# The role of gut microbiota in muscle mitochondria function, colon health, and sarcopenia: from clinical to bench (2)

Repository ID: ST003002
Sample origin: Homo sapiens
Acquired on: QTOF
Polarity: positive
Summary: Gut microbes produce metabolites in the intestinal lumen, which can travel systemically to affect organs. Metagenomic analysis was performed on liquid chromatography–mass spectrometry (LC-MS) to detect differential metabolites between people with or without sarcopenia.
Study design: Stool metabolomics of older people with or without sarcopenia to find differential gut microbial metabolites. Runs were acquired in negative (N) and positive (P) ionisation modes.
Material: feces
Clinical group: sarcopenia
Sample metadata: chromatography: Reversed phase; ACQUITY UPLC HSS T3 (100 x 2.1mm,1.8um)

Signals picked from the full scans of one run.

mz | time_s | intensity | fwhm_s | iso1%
132.102 | 166 | 4.4e2 | 8 | -
183.102 | 166 | 3.0e2 | 7 | -
268.118 | 166 | 5.2e2 | 2 | -
166.087 | 166 | 4.0e2 | 3 | -
137.060 | 166 | 3.7e2 | 12 | -
362.123 | 166 | 3.1e2 | 7 | -
211.095 | 167 | 7.9e2 | 42 | -
241.155 | 167 | 5.3e2 | 2 | -
260.128 | 167 | 3.3e2 | 2 | -
111.044 | 167 | 2.7e2 | 5 | -
367.150 | 167 | 4.8e2 | 3 | -
249.122 | 167 | 4.1e2 | 4 | -
199.095 | 167 | 2.7e2 | 4 | -
411.275 | 168 | 1.6e3 | 3 | 26
170.129 | 168 | 5.9e2 | 8 | -
300.192 | 168 | 1.5e3 | 3 | -
131.117 | 168 | 1.4e3 | 3 | -
290.139 | 168 | 1.3e3 | 3 | 20
239.139 | 168 | 5.6e2 | 6 | -
262.165 | 168 | 5.2e2 | 3 | -
367.195 | 168 | 4.0e2 | 2 | -
314.171 | 168 | 3.7e2 | 4 | -
53.020 | 168 | 3.7e2 | 24 | -
311.148 | 168 | 2.5e2 | 3 | -
345.213 | 169 | 8.4e2 | 4 | -
201.070 | 169 | 8.2e2 | 3 | -
293.197 | 169 | 7.8e2 | 3 | -
332.218 | 169 | 5.1e2 | 3 | -
91.055 | 169 | 3.9e2 | 31 | -
191.022 | 169 | 2.7e2 | 9 | -
185.116 | 169 | 2.5e2 | 5 | -
196.097 | 169 | 1.3e3 | 3 | -
318.202 | 169 | 7.3e2 | 5 | -
298.176 | 169 | 7.0e2 | 4 | -
277.156 | 170 | 3.0e2 | 2 | -
130.159 | 170 | 1.3e3 | 5 | -
256.190 | 171 | 1.6e3 | 5 | -
141.102 | 171 | 8.8e2 | 3 | -
293.150 | 171 | 8.1e2 | 5 | -
253.105 | 171 | 7.1e2 | 50 | -
315.131 | 171 | 7.1e2 | 4 | -
102.055 | 171 | 6.0e2 | 3 | -
383.180 | 171 | 4.4e2 | 2 | -
235.095 | 171 | 3.0e2 | 5 | -
211.133 | 171 | 2.7e2 | 6 | -
188.070 | 171 | 9.4e2 | 4 | -
379.137 | 171 | 5.2e2 | 2 | -
247.108 | 171 | 5.2e2 | 4 | -
376.176 | 171 | 4.6e2 | 2 | -
228.170 | 171 | 3.5e2 | 2 | -
199.091 | 171 | 3.5e2 | 4 | -
223.096 | 171 | 3.0e2 | 9 | -
288.192 | 172 | 8.7e2 | 3 | -
341.180 | 172 | 7.3e2 | 3 | -
324.189 | 172 | 5.7e2 | 4 | -
237.111 | 172 | 4.7e2 | 35 | -
284.160 | 172 | 3.2e2 | 2 | -
455.301 | 172 | 3.0e2 | 2 | -
286.249 | 172 | 1.5e3 | 3 | -
499.327 | 172 | 9.4e2 | 3 | -
472.243 | 172 | 9.1e2 | 6 | 32
360.212 | 172 | 7.2e2 | 4 | -
126.022 | 172 | 3.9e2 | 6 | -
94.041 | 172 | 3.4e2 | 21 | -
262.981 | 172 | 2.8e2 | 5 | -
288.123 | 172 | 2.6e2 | 2 | -
230.150 | 173 | 5.3e2 | 3 | -
307.173 | 173 | 3.5e2 | 2 | -
199.181 | 173 | 1.2e3 | 3 | -
482.307 | 173 | 9.0e2 | 4 | -
274.175 | 173 | 8.3e2 | 3 | -
291.144 | 173 | 5.0e2 | 4 | -
207.149 | 173 | 4.4e2 | 5 | -
357.181 | 173 | 3.9e2 | 3 | -
171.966 | 173 | 2.7e2 | 5 | -
506.191 | 174 | 3.0e2 | 2 | -
183.112 | 174 | 9.1e2 | 5 | -
264.160 | 174 | 4.5e2 | 2 | -
334.176 | 174 | 2.8e2 | 3 | -
296.135 | 175 | 1.4e3 | 3 | -
291.173 | 175 | 8.2e2 | 4 | -
233.150 | 175 | 5.6e2 | 4 | -
262.119 | 175 | 4.3e2 | 2 | -
386.159 | 175 | 4.1e2 | 3 | -
309.135 | 175 | 3.7e2 | 6 | -
70.065 | 175 | 3.5e2 | 6 | -
303.134 | 175 | 1.2e3 | 4 | -
356.128 | 175 | 6.6e2 | 3 | -
318.155 | 175 | 5.9e2 | 3 | -
166.087 | 175 | 4.6e2 | 5 | -
256.116 | 176 | 1.2e3 | 3 | -
171.093 | 176 | 1.1e3 | 3 | -
217.098 | 176 | 8.4e2 | 3 | -
195.101 | 176 | 6.6e2 | 26 | -
403.269 | 176 | 6.6e2 | 2 | -
197.117 | 176 | 5.1e2 | 29 | -
212.139 | 176 | 4.8e2 | 4 | -
107.049 | 176 | 4.5e2 | 10 | -
310.121 | 176 | 3.7e2 | 2 | -
313.113 | 176 | 3.6e2 | 2 | -
155.070 | 176 | 3.0e2 | 4 | -
331.165 | 176 | 6.2e2 | 3 | -
252.160 | 176 | 5.4e2 | 4 | -
114.067 | 176 | 2.7e2 | 4 | -
312.145 | 176 | 2.5e2 | 2 | -
169.078 | 177 | 1.1e3 | 5 | -
213.112 | 177 | 5.3e2 | 45 | -
112.953 | 177 | 3.3e2 | 9 | -
541.337 | 177 | 1.4e3 | 4 | 35
208.060 | 177 | 1.2e3 | 3 | -
230.043 | 177 | 8.9e2 | 3 | -
153.091 | 177 | 8.6e2 | 50 | -
306.206 | 177 | 5.3e2 | 2 | -
362.207 | 177 | 4.6e2 | 8 | -
294.095 | 177 | 4.4e2 | 2 | -
191.155 | 177 | 4.3e2 | 8 | -
339.213 | 177 | 2.9e2 | 4 | -
231.170 | 178 | 1.3e3 | 3 | -
243.121 | 178 | 4.3e2 | 2 | -
310.213 | 178 | 4.1e2 | 2 | -
132.102 | 178 | 3.3e2 | 6 | -
266.175 | 178 | 1.2e3 | 3 | -
302.102 | 178 | 8.6e2 | 3 | -
284.161 | 178 | 6.9e2 | 5 | -
158.980 | 178 | 6.2e2 | 3 | -
193.084 | 178 | 4.6e2 | 52 | -
239.133 | 178 | 3.9e2 | 4 | -
139.075 | 178 | 3.7e2 | 5 | -
97.065 | 178 | 3.5e2 | 12 | -
137.060 | 178 | 2.7e2 | 4 | -
225.074 | 179 | 6.3e2 | 3 | -
167.070 | 179 | 4.2e2 | 4 | -
203.139 | 179 | 3.3e2 | 2 | -
329.151 | 179 | 3.0e2 | 2 | -
414.154 | 179 | 2.9e2 | 4 | -
195.103 | 179 | 6.4e2 | 4 | -
126.022 | 179 | 2.7e2 | 4 | -
156.102 | 180 | 1.3e3 | 3 | -
90.056 | 180 | 1.2e3 | 3 | -
267.169 | 180 | 6.9e2 | 4 | -
109.064 | 180 | 6.4e2 | 24 | -
411.275 | 180 | 4.8e2 | 3 | -
111.080 | 180 | 3.5e2 | 7 | -
149.060 | 180 | 4.1e2 | 2 | -
111.044 | 180 | 3.9e2 | 6 | -
428.248 | 181 | 5.4e2 | 2 | -
326.171 | 181 | 4.3e2 | 3 | -
304.166 | 181 | 4.0e2 | 4 | -
303.139 | 181 | 6.8e2 | 2 | -
433.203 | 181 | 6.4e2 | 3 | -
191.117 | 181 | 5.8e2 | 3 | -
512.317 | 181 | 4.9e2 | 3 | -
171.101 | 181 | 4.1e2 | 13 | -
93.070 | 181 | 3.9e2 | 22 | -
113.097 | 182 | 1.0e3 | 4 | -
265.105 | 182 | 9.2e2 | 21 | -
218.175 | 182 | 5.3e2 | 3 | -
87.044 | 182 | 4.5e2 | 59 | -
255.122 | 182 | 4.5e2 | 41 | -
244.166 | 182 | 4.0e2 | 2 | -
342.239 | 182 | 3.8e2 | 6 | -
123.081 | 182 | 3.3e2 | 9 | -
223.044 | 182 | 1.3e3 | 4 | -
229.062 | 182 | 7.1e2 | 3 | -
207.078 | 182 | 6.6e2 | 2 | -
95.049 | 182 | 6.2e2 | 43 | -
269.137 | 182 | 6.0e2 | 19 | -
283.065 | 182 | 5.5e2 | 3 | -
113.986 | 182 | 5.2e2 | 2 | -
264.070 | 182 | 4.9e2 | 3 | -
295.116 | 182 | 2.8e2 | 2 | -
107.086 | 182 | 2.6e2 | 3 | -
217.155 | 183 | 1.5e3 | 3 | -
146.117 | 183 | 8.1e2 | 9 | -
310.175 | 183 | 3.8e2 | 7 | -
95.086 | 183 | 6.8e2 | 13 | -
239.129 | 183 | 2.9e2 | 3 | -
114.067 | 184 | 7.1e2 | 3 | -
309.131 | 184 | 4.1e2 | 20 | -
273.217 | 184 | 9.4e2 | 3 | -
346.173 | 185 | 1.2e3 | 2 | -
247.165 | 185 | 7.5e2 | 4 | -
214.087 | 185 | 7.0e2 | 3 | -
168.081 | 185 | 4.0e2 | 3 | -
126.022 | 185 | 3.5e2 | 3 | -
284.996 | 185 | 3.2e2 | 2 | -
127.007 | 185 | 1.1e3 | 4 | -
168.033 | 185 | 4.8e2 | 3 | -
201.993 | 185 | 4.1e2 | 3 | -
187.027 | 185 | 3.8e2 | 3 | -
194.153 | 185 | 3.5e2 | 4 | -
297.129 | 185 | 3.3e2 | 4 | -
539.321 | 186 | 5.0e2 | 2 | -
120.081 | 186 | 5.8e2 | 5 | -
403.270 | 186 | 5.5e2 | 4 | -
107.049 | 186 | 4.0e2 | 9 | -
362.252 | 186 | 3.5e2 | 4 | -
244.166 | 187 | 1.0e3 | 3 | -
195.102 | 187 | 5.5e2 | 12 | -
113.060 | 187 | 5.0e2 | 40 | -
77.039 | 187 | 2.7e2 | 4 | -
142.976 | 187 | 9.1e2 | 96 | -
223.095 | 187 | 6.4e2 | 19 | -
376.102 | 187 | 5.0e2 | 2 | -
130.065 | 187 | 4.3e2 | 8 | -
97.065 | 187 | 3.5e2 | 4 | -
111.080 | 187 | 3.1e2 | 5 | -
267.121 | 188 | 9.2e2 | 23 | -
207.101 | 188 | 8.8e2 | 21 | -
450.175 | 188 | 5.2e2 | 5 | -
251.127 | 188 | 4.8e2 | 23 | -
239.135 | 188 | 4.7e2 | 5 | -
253.143 | 188 | 4.2e2 | 15 | -
79.055 | 188 | 3.9e2 | 24 | -
155.108 | 188 | 3.1e2 | 3 | -
193.122 | 188 | 2.8e2 | 4 | -
330.239 | 188 | 5.9e2 | 10 | -
235.096 | 188 | 3.5e2 | 7 | -
137.097 | 188 | 3.3e2 | 11 | -
137.060 | 188 | 3.3e2 | 4 | -
318.202 | 189 | 6.3e2 | 6 | -
123.081 | 189 | 3.1e2 | 10 | -
111.044 | 189 | 2.7e2 | 6 | -
159.150 | 189 | 9.7e2 | 3 | -
227.127 | 189 | 8.4e2 | 23 | -
99.044 | 189 | 7.2e2 | 25 | -
142.123 | 189 | 5.5e2 | 2 | -
344.218 | 189 | 4.3e2 | 5 | -
184.096 | 189 | 4.3e2 | 8 | -
263.139 | 189 | 3.5e2 | 3 | -
191.107 | 189 | 3.2e2 | 13 | -
191.022 | 189 | 2.7e2 | 3 | -
211.133 | 190 | 6.2e2 | 22 | -
262.981 | 190 | 2.8e2 | 8 | -
71.953 | 190 | 2.7e2 | 4 | -
158.096 | 190 | 1.3e3 | 3 | -
244.097 | 190 | 9.0e2 | 3 | -
354.145 | 190 | 5.8e2 | 5 | -
377.145 | 190 | 4.3e2 | 2 | -
249.111 | 191 | 4.9e2 | 19 | -
252.123 | 191 | 4.0e2 | 2 | -
149.096 | 191 | 3.5e2 | 6 | -
209.117 | 191 | 8.1e2 | 22 | -
266.175 | 191 | 6.8e2 | 3 | -
156.102 | 191 | 6.1e2 | 2 | -
215.126 | 191 | 5.6e2 | 11 | -
215.083 | 191 | 4.2e2 | 23 | -
174.113 | 192 | 9.2e2 | 3 | -
196.095 | 192 | 7.3e2 | 3 | -
342.169 | 192 | 5.7e2 | 4 | -
90.056 | 192 | 5.6e2 | 2 | -
373.244 | 192 | 4.0e2 | 5 | -
85.065 | 192 | 3.2e2 | 9 | -
107.086 | 192 | 3.1e2 | 3 | -
167.106 | 192 | 1.1e3 | 22 | -
165.091 | 192 | 7.3e2 | 23 | -
311.146 | 192 | 6.4e2 | 17 | -
321.203 | 192 | 2.7e2 | 2 | -
456.249 | 193 | 1.6e3 | 7 | -
408.062 | 193 | 1.1e3 | 3 | -
141.102 | 193 | 1.0e3 | 3 | -
225.111 | 193 | 1.0e3 | 23 | -
243.115 | 193 | 6.1e2 | 4 | -
289.939 | 193 | 2.3e2 | 3 | -
309.181 | 193 | 6.0e2 | 4 | -
483.211 | 193 | 2.8e2 | 2 | -
241.098 | 194 | 1.2e3 | 5 | -
347.167 | 194 | 1.1e3 | 3 | -
342.212 | 194 | 1.1e3 | 3 | -
130.159 | 194 | 2.9e2 | 13 | -
114.067 | 194 | 1.2e3 | 4 | -
292.155 | 194 | 1.2e3 | 3 | -
512.318 | 194 | 6.3e2 | 5 | -
457.252 | 194 | 4.9e2 | 6 | -
283.113 | 194 | 4.2e2 | 14 | -
467.187 | 194 | 3.4e2 | 2 | -
269.175 | 195 | 1.4e3 | 3 | -
238.156 | 195 | 1.0e3 | 3 | -
300.264 | 195 | 7.2e2 | 3 | -
405.286 | 195 | 4.7e2 | 4 | -
316.223 | 195 | 4.6e2 | 7 | -
303.170 | 195 | 4.3e2 | 9 | -
278.147 | 195 | 4.2e2 | 2 | -
145.134 | 195 | 1.1e3 | 3 | -
302.207 | 195 | 7.8e2 | 11 | -
360.212 | 196 | 5.9e2 | 4 | -
127.075 | 196 | 4.4e2 | 37 | -
359.228 | 196 | 3.7e2 | 3 | -
97.065 | 196 | 3.2e2 | 5 | -
225.147 | 196 | 2.6e2 | 3 | -
258.206 | 196 | 1.2e3 | 3 | -
373.243 | 196 | 3.9e2 | 3 | -
171.101 | 196 | 2.8e2 | 2 | -
245.096 | 197 | 7.5e2 | 2 | -
282.191 | 197 | 6.6e2 | 2 | -
202.086 | 197 | 5.8e2 | 3 | -
289.161 | 197 | 3.4e2 | 3 | -
262.982 | 197 | 3.2e2 | 6 | -
346.233 | 197 | 3.1e2 | 2 | -
131.930 | 197 | 2.7e2 | 4 | -
332.218 | 197 | 4.8e2 | 5 | -
177.948 | 197 | 3.8e2 | 12 | -
159.993 | 197 | 3.6e2 | 4 | -
53.020 | 197 | 3.1e2 | 8 | -
314.207 | 198 | 7.3e2 | 3 | -
338.967 | 198 | 2.5e2 | 3 | -
273.136 | 199 | 2.7e2 | 4 | -
537.229 | 200 | 4.3e2 | 2 | -
316.223 | 200 | 4.1e2 | 7 | -
279.170 | 202 | 1.5e3 | 5 | -
406.128 | 202 | 5.1e2 | 2 | -
215.175 | 202 | 5.2e2 | 2 | -
120.080 | 202 | 3.9e2 | 2 | -
70.958 | 202 | 2.8e2 | 5 | -
232.003 | 202 | 2.7e2 | 3 | -
323.109 | 203 | 5.9e2 | 2 | -
319.154 | 203 | 5.8e2 | 2 | -
288.191 | 203 | 5.5e2 | 4 | -
347.123 | 203 | 5.0e2 | 2 | -
252.149 | 203 | 3.1e2 | 2 | -
459.278 | 203 | 1.5e3 | 3 | -
251.102 | 203 | 3.8e2 | 2 | -
456.248 | 203 | 2.9e2 | 3 | -
408.062 | 204 | 1.3e3 | 3 | -
141.102 | 204 | 8.5e2 | 3 | -
194.153 | 204 | 4.6e2 | 2 | -
163.076 | 204 | 5.1e2 | 2 | -
254.150 | 204 | 4.7e2 | 3 | -
97.065 | 204 | 3.6e2 | 2 | -
391.193 | 205 | 1.5e3 | 3 | -
321.094 | 205 | 1.2e3 | 2 | -
281.094 | 205 | 3.3e2 | 4 | -
374.228 | 205 | 3.8e2 | 7 | -
115.075 | 205 | 3.3e2 | 2 | -
183.093 | 206 | 1.2e3 | 4 | -
302.208 | 206 | 4.7e2 | 3 | -
144.082 | 206 | 3.2e2 | 3 | -
165.091 | 206 | 5.7e2 | 29 | -
392.063 | 206 | 5.0e2 | 2 | -
246.181 | 207 | 1.5e3 | 3 | -
333.133 | 207 | 6.1e2 | 3 | -
254.136 | 207 | 1.4e3 | 2 | -
232.155 | 207 | 1.3e3 | 3 | -
88.088 | 207 | 4.4e2 | 20 | -
249.134 | 207 | 4.3e2 | 3 | -
442.269 | 208 | 1.0e3 | 4 | -
214.144 | 208 | 9.7e2 | 3 | -
225.111 | 208 | 6.8e2 | 25 | -
284.197 | 208 | 4.1e2 | 3 | -
581.256 | 208 | 7.4e2 | 2 | -
184.097 | 209 | 1.5e3 | 4 | -
323.110 | 209 | 6.2e2 | 2 | -
109.064 | 209 | 4.9e2 | 3 | -
338.967 | 209 | 2.9e2 | 9 | -
209.080 | 209 | 6.3e2 | 3 | -
362.197 | 209 | 4.3e2 | 2 | -
323.151 | 209 | 3.3e2 | 4 | -
253.105 | 210 | 3.8e2 | 10 | -
495.296 | 210 | 1.1e3 | 6 | -
472.280 | 211 | 3.7e2 | 2 | -
534.310 | 211 | 1.6e3 | 3 | -
539.266 | 211 | 1.1e3 | 3 | -
503.305 | 211 | 9.3e2 | 2 | -
170.117 | 211 | 5.2e2 | 3 | -
146.117 | 211 | 3.4e2 | 5 | -
237.157 | 212 | 9.5e2 | 2 | -
192.066 | 212 | 8.4e2 | 2 | -
214.048 | 212 | 7.4e2 | 2 | -
448.117 | 212 | 6.8e2 | 3 | -
267.120 | 212 | 6.6e2 | 21 | -
230.186 | 212 | 5.7e2 | 4 | -
230.013 | 212 | 4.8e2 | 2 | -
312.192 | 212 | 4.7e2 | 7 | -
210.112 | 212 | 4.4e2 | 3 | -
496.299 | 212 | 4.1e2 | 4 | -
288.191 | 212 | 9.0e2 | 5 | -
86.061 | 212 | 4.4e2 | 4 | -
70.981 | 212 | 3.6e2 | 14 | -
174.055 | 212 | 3.5e2 | 2 | -
239.089 | 213 | 5.1e2 | 6 | -
72.081 | 213 | 4.5e2 | 12 | -
153.091 | 213 | 4.4e2 | 12 | -
79.055 | 213 | 3.8e2 | 32 | -
195.101 | 213 | 2.9e2 | 5 | -
435.219 | 214 | 1.2e3 | 2 | -
344.254 | 214 | 5.8e2 | 15 | -
107.049 | 214 | 3.8e2 | 3 | -
311.146 | 214 | 3.2e2 | 11 | -
309.131 | 214 | 3.1e2 | 6 | -
345.142 | 214 | 1.4e3 | 3 | -
87.044 | 214 | 6.9e2 | 20 | -
417.201 | 214 | 6.2e2 | 2 | -
124.076 | 214 | 5.6e2 | 2 | -
316.184 | 214 | 3.5e2 | 2 | -
169.078 | 214 | 3.4e2 | 12 | -
415.186 | 214 | 2.9e2 | 2 | -
313.197 | 214 | 2.7e2 | 2 | -
625.281 | 215 | 9.6e2 | 3 | -
256.166 | 215 | 9.1e2 | 4 | -
99.044 | 215 | 6.7e2 | 39 | -
